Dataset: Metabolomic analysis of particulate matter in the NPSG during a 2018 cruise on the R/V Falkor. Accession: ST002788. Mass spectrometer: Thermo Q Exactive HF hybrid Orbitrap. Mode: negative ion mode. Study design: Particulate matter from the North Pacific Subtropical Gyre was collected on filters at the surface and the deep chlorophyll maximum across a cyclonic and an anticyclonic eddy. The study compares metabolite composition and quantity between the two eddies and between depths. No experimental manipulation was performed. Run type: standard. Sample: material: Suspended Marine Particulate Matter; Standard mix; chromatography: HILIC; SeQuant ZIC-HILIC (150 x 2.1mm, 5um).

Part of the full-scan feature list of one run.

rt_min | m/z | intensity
5.78 | 94.979 | 1.0e7
5.78 | 60.983 | 7.7e5
5.85 | 60.983 | 1.0e6
5.95 | 60.983 | 9.8e5
5.98 | 106.040 | 7.9e6
5.98 | 82.040 | 8.6e5
5.98 | 65.013 | 6.7e5
6.08 | 60.983 | 9.3e5
6.13 | 114.935 | 1.0e6
6.17 | 130.086 | 1.7e6
6.23 | 130.086 | 1.8e6
6.28 | 60.983 | 9.6e5
6.46 | 60.983 | 9.8e5
6.49 | 61.001 | 7.4e5
6.61 | 165.022 | 2.2e6
6.62 | 114.935 | 8.7e5
6.64 | 60.983 | 9.0e5
6.67 | 132.983 | 1.1e6
6.76 | 116.034 | 1.2e6
6.80 | 61.001 | 7.4e5
6.82 | 106.040 | 8.4e6
6.82 | 83.024 | 2.8e6
6.82 | 107.035 | 2.3e6
6.82 | 109.040 | 1.8e6
6.82 | 132.056 | 1.4e6
6.82 | 91.029 | 1.3e6
6.82 | 68.013 | 7.6e5
6.82 | 145.051 | 7.6e5
6.82 | 65.013 | 7.6e5
6.82 | 92.024 | 7.3e5
6.82 | 120.056 | 7.2e5
6.82 | 82.029 | 7.0e5
6.88 | 114.935 | 9.0e5
6.91 | 60.967 | 7.4e5
7.02 | 65.013 | 7.2e5
7.02 | 92.024 | 6.6e5
7.03 | 132.983 | 1.6e6
7.05 | 128.034 | 5.1e6
7.05 | 60.983 | 1.0e6
7.06 | 114.935 | 8.1e5
7.10 | 124.990 | 3.5e6
7.19 | 111.019 | 3.6e6
7.20 | 155.009 | 5.1e6
7.26 | 114.935 | 8.2e5
7.38 | 148.006 | 1.3e6
7.43 | 60.983 | 9.9e5
7.46 | 106.040 | 6.4e6
7.46 | 83.024 | 1.8e6
7.46 | 109.040 | 1.5e6
7.46 | 145.051 | 9.8e5
7.46 | 65.013 | 8.2e5
7.46 | 82.040 | 7.0e5
7.54 | 146.045 | 1.6e6
7.66 | 91.029 | 9.6e5
7.67 | 106.040 | 6.3e6
7.67 | 107.035 | 1.7e6
7.67 | 90.970 | 8.5e5
7.67 | 145.051 | 6.5e5
7.70 | 60.983 | 8.9e5
7.78 | 132.056 | 1.2e6
7.79 | 248.973 | 6.6e7
7.79 | 128.034 | 1.4e6
7.79 | 111.019 | 1.3e6
7.79 | 560.876 | 1.2e6
7.79 | 166.054 | 1.1e6
7.79 | 116.927 | 8.6e5
7.79 | 134.981 | 7.8e5
7.85 | 76.990 | 1.2e6
7.85 | 61.001 | 7.8e5
7.91 | 60.983 | 9.2e5
7.94 | 116.071 | 7.5e5
8.06 | 60.983 | 1.0e6
8.12 | 107.035 | 1.8e6
8.12 | 145.051 | 7.9e5
8.18 | 61.001 | 1.1e6
8.18 | 392.820 | 7.0e5
8.21 | 78.918 | 2.7e7
8.21 | 142.916 | 3.7e6
8.21 | 140.918 | 3.6e6
8.21 | 76.990 | 1.4e6
8.23 | 169.849 | 7.0e5
8.24 | 80.916 | 3.2e7
8.24 | 106.040 | 6.9e6
8.24 | 107.035 | 2.4e6
8.24 | 301.683 | 1.6e6
8.24 | 145.051 | 1.0e6
8.24 | 134.981 | 9.8e5
8.24 | 60.983 | 8.9e5
8.24 | 92.024 | 7.3e5
8.24 | 105.045 | 6.6e5
8.26 | 303.681 | 2.0e6
8.26 | 132.056 | 1.1e6
8.26 | 305.679 | 1.1e6
8.36 | 132.056 | 1.3e6
8.36 | 130.040 | 7.1e5
8.36 | 120.056 | 6.8e5
8.38 | 76.990 | 1.6e6
8.44 | 106.040 | 6.7e6
8.44 | 107.035 | 2.1e6
8.44 | 83.024 | 1.9e6
8.44 | 109.040 | 1.8e6
8.44 | 145.051 | 1.1e6
8.44 | 92.024 | 7.9e5
8.44 | 65.013 | 7.8e5
8.44 | 131.035 | 7.0e5
8.57 | 132.983 | 3.9e6
8.59 | 76.990 | 1.6e6
8.59 | 90.970 | 1.3e6
8.60 | 60.967 | 7.8e5
8.60 | 61.017 | 7.3e5
8.62 | 134.981 | 1.1e6
8.62 | 60.983 | 1.0e6
8.63 | 190.974 | 9.7e5
8.65 | 75.993 | 1.4e6
8.66 | 106.040 | 7.1e6
8.66 | 91.029 | 9.8e5
8.66 | 120.056 | 6.6e5
8.68 | 107.035 | 1.7e6
8.68 | 132.056 | 1.4e6
8.68 | 145.051 | 7.4e5
8.71 | 76.990 | 1.7e6
8.72 | 133.984 | 1.1e6
8.78 | 74.993 | 1.0e7
8.78 | 180.066 | 8.4e5
8.80 | 293.115 | 2.6e6
8.81 | 187.108 | 1.6e6
8.89 | 60.983 | 7.5e5
8.90 | 134.981 | 9.7e5
8.92 | 132.867 | 1.3e6
8.95 | 60.983 | 7.7e5
8.99 | 244.083 | 1.2e6
9.02 | 169.833 | 7.2e5
9.08 | 134.864 | 1.1e6
9.11 | 132.867 | 1.5e6
9.20 | 109.040 | 6.6e5
9.36 | 170.913 | 7.1e5
9.39 | 129.892 | 3.3e6
9.43 | 61.987 | 1.7e6
9.45 | 204.848 | 7.1e5
9.45 | 92.927 | 6.8e5
9.46 | 132.867 | 1.2e6
9.46 | 206.845 | 1.1e6
9.46 | 111.926 | 7.5e5
9.49 | 208.843 | 6.7e5
9.51 | 96.969 | 4.4e6
9.51 | 134.883 | 2.8e6
9.51 | 188.879 | 9.4e5
9.51 | 160.841 | 9.1e5
9.51 | 168.916 | 8.2e5
9.51 | 162.838 | 8.0e5
9.52 | 130.888 | 4.0e7
9.52 | 128.891 | 3.5e7
9.52 | 112.922 | 5.4e6
9.52 | 61.987 | 2.2e6
9.54 | 110.925 | 6.5e6
9.55 | 224.812 | 3.5e6
9.55 | 222.815 | 2.0e6
9.55 | 228.806 | 1.3e6
9.55 | 383.115 | 1.3e6
9.57 | 186.882 | 7.5e5
9.58 | 98.966 | 1.8e6
9.58 | 227.810 | 7.1e5
9.62 | 61.987 | 2.6e6
9.63 | 106.040 | 4.7e6
9.63 | 107.035 | 9.8e5
9.63 | 145.051 | 7.3e5
9.66 | 94.956 | 1.4e6
9.69 | 92.959 | 3.3e6
9.72 | 135.029 | 1.0e6
9.74 | 150.950 | 9.7e5
9.83 | 132.867 | 1.5e6
9.83 | 60.983 | 7.8e5
9.87 | 134.981 | 1.4e6
9.89 | 60.983 | 7.8e5
9.96 | 75.993 | 1.8e6
9.99 | 60.983 | 8.7e5
10.07 | 106.040 | 3.3e6
10.07 | 134.981 | 1.8e6
10.10 | 76.990 | 2.2e6
10.11 | 60.983 | 9.9e5
10.13 | 61.001 | 8.2e5
10.14 | 134.981 | 1.6e6
10.19 | 83.024 | 1.2e6
10.19 | 109.040 | 1.1e6
10.19 | 91.029 | 7.5e5
10.20 | 106.040 | 5.5e6
10.20 | 107.035 | 1.8e6
10.20 | 132.056 | 1.4e6
10.22 | 60.983 | 9.6e5
10.25 | 155.999 | 7.1e5
10.29 | 60.983 | 7.4e5
10.32 | 154.061 | 7.7e5
10.34 | 75.993 | 1.9e6
10.38 | 60.983 | 7.5e5
10.40 | 76.990 | 2.2e6
10.41 | 148.961 | 8.7e5
10.41 | 171.006 | 6.9e5
10.44 | 124.006 | 1.3e6
10.44 | 60.983 | 9.7e5
10.46 | 60.983 | 7.6e5
10.50 | 134.981 | 1.8e6
10.52 | 75.993 | 2.0e6
10.52 | 61.001 | 9.0e5
10.55 | 205.071 | 9.2e5
10.64 | 60.983 | 8.5e5
10.65 | 134.981 | 1.9e6
10.67 | 288.120 | 2.3e6
10.68 | 60.008 | 1.3e6
10.71 | 107.035 | 1.7e6
10.71 | 83.024 | 9.8e5
10.71 | 91.029 | 8.6e5
10.71 | 145.051 | 7.7e5
10.77 | 145.061 | 1.7e6
10.80 | 337.906 | 9.4e5
10.83 | 267.072 | 3.0e6
10.83 | 134.981 | 1.7e6
10.83 | 173.045 | 1.3e6
10.85 | 353.149 | 1.3e6
10.88 | 341.109 | 2.4e6
10.91 | 60.983 | 9.6e5
10.97 | 165.019 | 2.8e6
10.97 | 134.981 | 1.8e6
10.97 | 121.028 | 1.1e6
11.00 | 61.001 | 1.0e6
11.01 | 60.983 | 8.7e5
11.03 | 155.999 | 6.6e5
11.04 | 94.979 | 5.5e6
11.07 | 76.969 | 7.3e5
11.09 | 134.981 | 1.7e6
11.13 | 76.990 | 2.3e6
11.13 | 134.981 | 1.8e6
11.19 | 133.984 | 1.7e6
11.21 | 60.983 | 9.0e5
11.22 | 192.972 | 6.9e5
11.25 | 106.040 | 6.2e6
11.25 | 107.035 | 2.3e6
11.25 | 109.040 | 1.9e6
11.25 | 83.024 | 1.4e6
11.25 | 132.056 | 1.3e6
11.25 | 145.051 | 9.6e5
11.25 | 91.029 | 8.8e5
11.31 | 74.993 | 1.5e7
11.31 | 60.983 | 9.3e5
11.36 | 90.970 | 2.6e6
11.37 | 191.975 | 7.0e5
11.40 | 148.961 | 1.1e6
11.43 | 132.983 | 6.6e6
11.43 | 134.981 | 1.9e6
11.43 | 190.974 | 1.7e6
11.45 | 188.056 | 4.0e6
11.45 | 60.983 | 8.9e5
11.46 | 106.040 | 3.4e6
11.49 | 134.981 | 1.8e6
11.54 | 131.082 | 7.0e5
11.57 | 186.025 | 1.2e6
11.58 | 146.045 | 3.9e6
11.58 | 128.034 | 6.9e5
11.60 | 60.983 | 8.9e5
11.60 | 102.055 | 6.6e5
11.67 | 317.055 | 1.7e6
11.69 | 75.993 | 2.0e6
11.70 | 60.983 | 1.0e6
11.75 | 353.149 | 1.3e6
11.76 | 134.981 | 1.8e6
11.76 | 133.984 | 1.7e6
11.79 | 76.990 | 2.3e6
11.82 | 90.970 | 2.9e6
11.82 | 134.981 | 1.9e6
11.88 | 132.029 | 9.6e5
11.96 | 134.981 | 1.8e6
12.00 | 156.029 | 1.1e6
12.02 | 83.024 | 1.2e6
12.06 | 106.040 | 5.1e6
12.06 | 132.056 | 1.1e6
12.08 | 61.001 | 6.8e5
12.12 | 60.983 | 9.5e5
12.14 | 75.993 | 1.9e6
12.14 | 134.981 | 1.7e6
12.15 | 106.040 | 5.1e6
12.15 | 91.029 | 9.0e5
12.21 | 121.043 | 1.7e6
12.26 | 117.018 | 2.4e6
12.26 | 121.043 | 1.7e6
12.26 | 61.001 | 1.1e6
12.36 | 107.035 | 1.6e6
12.36 | 109.040 | 1.6e6
12.36 | 147.029 | 7.1e5
12.36 | 145.051 | 7.0e5
12.41 | 145.013 | 1.2e6
12.41 | 101.023 | 6.9e5
12.57 | 60.983 | 9.7e5
12.60 | 106.040 | 5.9e6
12.60 | 145.051 | 8.3e5
12.69 | 61.001 | 9.7e5
12.74 | 133.984 | 1.5e6
12.74 | 145.051 | 7.2e5
12.77 | 134.981 | 1.6e6
12.78 | 76.990 | 2.2e6
12.80 | 75.993 | 1.8e6
12.80 | 60.983 | 9.6e5
12.98 | 134.981 | 1.7e6
12.98 | 83.024 | 1.3e6
12.98 | 103.003 | 9.0e5
13.04 | 60.983 | 9.6e5
13.06 | 133.013 | 3.2e6
13.08 | 60.966 | 7.9e5
13.14 | 60.983 | 9.8e5
13.25 | 61.000 | 8.8e5
13.31 | 136.051 | 6.8e5
13.31 | 68.013 | 6.7e5
13.31 | 65.013 | 6.6e5
13.33 | 106.040 | 8.3e6
13.33 | 107.035 | 2.8e6
13.33 | 83.024 | 1.8e6
13.33 | 91.029 | 1.4e6
13.33 | 145.051 | 1.3e6
13.33 | 289.116 | 9.2e5
13.33 | 131.035 | 8.0e5
13.33 | 92.024 | 7.9e5
13.33 | 105.045 | 7.8e5
13.33 | 118.040 | 7.4e5
13.33 | 120.056 | 7.3e5
13.33 | 134.035 | 7.2e5
13.33 | 130.040 | 7.0e5
13.52 | 60.983 | 1.0e6
13.57 | 109.040 | 2.3e6
13.57 | 132.056 | 1.6e6
13.57 | 145.051 | 1.4e6
13.57 | 131.035 | 8.9e5
13.57 | 148.051 | 8.3e5
13.57 | 68.013 | 8.1e5
13.57 | 136.051 | 7.8e5
13.57 | 134.035 | 7.7e5
13.57 | 92.024 | 7.3e5
13.57 | 130.040 | 6.7e5
13.57 | 122.035 | 6.7e5
13.58 | 83.024 | 2.0e6
13.58 | 75.993 | 1.8e6
13.58 | 65.013 | 7.1e5
13.60 | 61.017 | 6.8e5
13.66 | 60.983 | 8.6e5
13.67 | 107.035 | 1.5e6
13.73 | 60.967 | 7.1e5
13.76 | 134.981 | 1.5e6
13.78 | 60.983 | 9.1e5
13.81 | 133.984 | 1.4e6
13.84 | 106.040 | 4.3e6
13.85 | 61.001 | 8.0e5
13.90 | 90.970 | 2.7e6
13.91 | 60.967 | 6.7e5
13.97 | 61.995 | 8.9e6
13.97 | 60.983 | 1.2e6
13.99 | 136.939 | 1.9e7
13.99 | 107.035 | 2.6e6
14.00 | 83.024 | 1.8e6
14.00 | 256.877 | 1.7e6
14.00 | 434.801 | 1.6e6
14.00 | 145.051 | 1.0e6
14.00 | 140.976 | 1.0e6
14.00 | 65.013 | 8.9e5
14.00 | 95.983 | 8.4e5
14.00 | 61.115 | 7.5e5
14.00 | 60.869 | 7.2e5
14.02 | 60.008 | 1.7e6
14.03 | 91.029 | 1.3e6
14.03 | 176.997 | 1.2e6
14.03 | 68.013 | 8.2e5
14.03 | 92.024 | 7.8e5
14.05 | 314.865 | 3.0e7
14.05 | 216.897 | 1.4e7
14.05 | 330.842 | 2.9e6
14.05 | 232.874 | 1.5e6
14.05 | 534.766 | 1.0e6
14.05 | 97.205 | 7.9e5
14.05 | 96.714 | 7.6e5
14.06 | 96.959 | 7.8e8
14.06 | 194.927 | 1.1e8
14.06 | 196.923 | 9.2e6
14.06 | 97.958 | 6.5e6
14.06 | 79.956 | 3.3e6
14.06 | 218.894 | 2.6e6
14.06 | 216.909 | 2.3e6
14.06 | 196.931 | 1.6e6
14.06 | 412.832 | 1.6e6
14.06 | 176.916 | 1.1e6
14.08 | 60.967 | 8.7e5
14.08 | 435.801 | 6.7e5
14.09 | 217.897 | 2.0e6
14.09 | 195.926 | 1.5e6
14.09 | 318.857 | 7.3e5
14.11 | 532.769 | 2.0e6
14.11 | 336.834 | 1.5e6
14.11 | 96.941 | 1.0e6
14.11 | 61.996 | 8.5e5
14.12 | 138.937 | 2.3e6
14.12 | 436.797 | 9.4e5
14.14 | 137.940 | 2.4e6
14.15 | 60.992 | 6.2e8
14.18 | 213.078 | 1.4e6
14.18 | 118.941 | 1.3e6
